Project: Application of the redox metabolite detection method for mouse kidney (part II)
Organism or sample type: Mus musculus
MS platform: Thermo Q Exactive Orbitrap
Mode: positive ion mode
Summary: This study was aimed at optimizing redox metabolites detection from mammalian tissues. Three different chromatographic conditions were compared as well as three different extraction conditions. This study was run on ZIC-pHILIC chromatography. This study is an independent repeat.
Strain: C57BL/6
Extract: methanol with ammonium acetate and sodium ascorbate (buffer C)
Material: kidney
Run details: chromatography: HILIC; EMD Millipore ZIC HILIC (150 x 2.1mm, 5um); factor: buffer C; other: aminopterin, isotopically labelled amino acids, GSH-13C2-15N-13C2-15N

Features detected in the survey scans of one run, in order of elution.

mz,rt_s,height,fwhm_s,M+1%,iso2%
307.124,705,1.3e5,17,-,-
486.202,705,1.3e5,15,-,-
269.098,705,8.3e4,31,-,-
221.149,705,5.3e4,9,-,-
388.048,705,5.2e4,15,-,-
242.642,707,4.6e5,20,29,-
322.077,707,1.6e5,15,-,-
484.277,707,1.2e5,20,-,-
296.998,707,1.2e5,15,-,-
237.108,707,7.5e4,37,-,-
635.142,709,2.9e5,17,20,-
307.083,709,2.7e5,15,28,-
118.086,709,2.3e5,9,-,-
292.042,709,1.9e5,13,-,-
621.570,709,1.7e5,44,-,-
162.112,709,1.5e5,9,-,-
275.016,709,6.1e4,15,-,-
316.161,711,3.9e5,20,13,-
278.033,711,2.2e5,31,-,-
263.087,711,1.9e5,13,-,-
249.071,711,1.3e5,15,-,-
363.023,711,1.1e5,17,-,-
669.079,711,1.1e5,17,-,-
711.127,711,9.7e4,11,-,-
347.072,711,9.3e4,26,-,-
733.109,711,6.5e4,13,-,-
270.064,711,5.9e4,13,-,-
671.074,711,5.3e4,13,-,-
262.888,714,2.9e5,15,-,-
253.103,714,2.5e5,63,-,-
164.920,714,2.2e5,20,-,-
621.319,714,1.8e5,50,-,-
487.156,714,1.8e5,11,25,-
621.194,714,1.7e5,26,-,-
828.090,714,1.2e5,39,-,-
689.208,714,1.2e5,28,-,-
278.862,714,9.0e4,13,-,-
385.005,714,8.7e4,17,-,-
684.256,714,8.6e4,17,-,-
218.975,714,7.3e4,15,-,-
407.269,714,6.6e4,135,-,-
202.997,714,5.7e4,15,-,-
195.959,714,5.7e4,15,-,-
382.836,714,5.5e4,9,-,-
142.939,716,6.6e5,17,-,-
444.032,716,4.7e5,26,12,-
709.936,716,3.8e5,26,-,-
710.079,716,3.2e5,35,-,-
710.222,716,2.5e5,39,-,-
709.792,716,2.2e5,41,-,-
710.365,716,1.9e5,39,-,-
621.444,716,1.8e5,41,-,-
384.077,716,1.4e5,17,-,-
180.087,716,1.4e5,72,-,-
827.923,716,8.6e4,28,-,-
464.374,716,6.5e4,220,-,-
389.033,716,6.5e4,11,-,-
198.896,716,5.9e4,13,-,-
240.906,716,5.9e4,9,-,-
392.288,716,5.4e4,68,-,-
189.123,716,5.3e4,74,-,-
337.172,718,1.1e5,20,-,-
466.014,718,1.1e5,22,-,-
262.897,718,7.2e4,24,-,-
302.146,718,7.2e4,15,-,-
215.016,720,1.9e5,15,-,-
828.257,720,1.3e5,37,-,-
621.821,720,5.9e4,9,-,-
556.138,722,6.0e5,15,23,10
578.121,722,1.6e5,13,25,-
304.079,722,8.7e4,17,-,-
710.508,722,8.0e4,20,-,-
327.097,722,5.3e4,11,-,-
309.165,725,5.9e5,26,15,-
621.695,725,1.1e5,39,-,-
612.057,725,7.8e4,13,-,-
256.030,725,6.9e4,17,-,-
322.993,727,1.5e5,22,-,-
301.152,727,1.1e5,20,-,-
362.985,727,9.9e4,17,-,-
221.003,727,8.1e4,13,-,-
404.250,727,7.0e4,15,-,-
236.998,727,6.0e4,20,-,-
203.007,727,5.5e4,55,-,-
164.103,729,3.1e5,33,-,-
262.907,729,6.0e4,35,-,-
689.126,731,8.4e4,13,-,-
188.176,731,7.9e4,68,-,-
662.028,731,7.8e4,13,-,-
640.046,733,2.8e5,17,17,-
606.085,733,1.8e5,17,19,-
709.649,733,1.2e5,11,-,-
828.424,733,1.0e5,35,-,-
746.468,733,6.5e4,9,-,-
266.050,733,6.0e4,13,-,-
464.082,735,4.7e5,13,15,-
142.948,735,4.2e5,129,-,-
375.224,735,1.8e5,15,-,-
230.027,735,1.5e5,59,-,-
486.064,735,1.1e5,15,-,-
